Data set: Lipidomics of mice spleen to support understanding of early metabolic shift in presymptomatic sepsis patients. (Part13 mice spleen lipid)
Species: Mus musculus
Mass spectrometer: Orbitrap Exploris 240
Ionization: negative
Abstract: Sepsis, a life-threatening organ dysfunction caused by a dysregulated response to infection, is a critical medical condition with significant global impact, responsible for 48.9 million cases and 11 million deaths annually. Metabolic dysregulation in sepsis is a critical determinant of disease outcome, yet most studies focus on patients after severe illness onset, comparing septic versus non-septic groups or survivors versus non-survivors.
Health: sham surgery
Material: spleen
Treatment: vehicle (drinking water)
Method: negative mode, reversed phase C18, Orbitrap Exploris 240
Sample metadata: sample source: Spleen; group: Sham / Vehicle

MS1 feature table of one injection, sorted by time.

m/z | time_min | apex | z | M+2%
977.152 | 10.90 | 1.5e5 | 1 | 70
988.046 | 10.90 | 1.4e5 | 1 | 61
341.049 | 10.91 | 2.6e5 | - | -
986.048 | 10.91 | 1.3e5 | - | -
810.527 | 10.94 | 4.5e5 | 1 | 13
940.484 | 10.94 | 1.7e5 | - | -
743.139 | 10.95 | 3.3e5 | 1 | 56
872.497 | 10.96 | 2.9e5 | 1 | -
856.606 | 10.97 | 9.0e5 | 1 | 14
769.558 | 10.98 | 1.3e5 | - | -
210.950 | 10.99 | 6.9e5 | - | -
1131.132 | 10.99 | 2.2e5 | 1 | 89
1073.166 | 11.00 | 5.3e5 | 1 | 41
953.121 | 11.00 | 3.7e5 | 1 | 88
229.874 | 11.01 | 2.0e5 | - | -
512.166 | 11.01 | 1.9e5 | - | -
249.978 | 11.02 | 7.4e5 | - | -
239.949 | 11.02 | 5.5e5 | - | -
221.025 | 11.02 | 4.9e5 | 1 | -
225.897 | 11.02 | 4.3e5 | - | -
231.917 | 11.02 | 2.4e5 | - | -
352.853 | 11.02 | 2.3e5 | - | -
241.946 | 11.02 | 1.8e5 | - | -
313.968 | 11.02 | 1.6e5 | - | -
205.988 | 11.02 | 1.4e5 | - | -
716.328 | 11.02 | 1.4e5 | - | -
227.894 | 11.02 | 1.4e5 | - | -
420.841 | 11.02 | 1.3e5 | 1 | -
271.921 | 11.04 | 1.4e5 | - | -
1010.461 | 11.04 | 1.2e5 | 1 | -
256.955 | 11.05 | 5.8e5 | - | -
1071.167 | 11.05 | 5.6e5 | 1 | -
904.502 | 11.05 | 2.1e5 | 1 | -
948.488 | 11.05 | 1.9e5 | 1 | 17
346.018 | 11.05 | 1.8e5 | - | -
1088.159 | 11.05 | 1.5e5 | - | -
880.501 | 11.06 | 3.3e5 | 1 | 18
252.997 | 11.06 | 1.4e5 | - | -
972.490 | 11.06 | 1.2e5 | - | -
818.531 | 11.07 | 5.4e5 | 1 | -
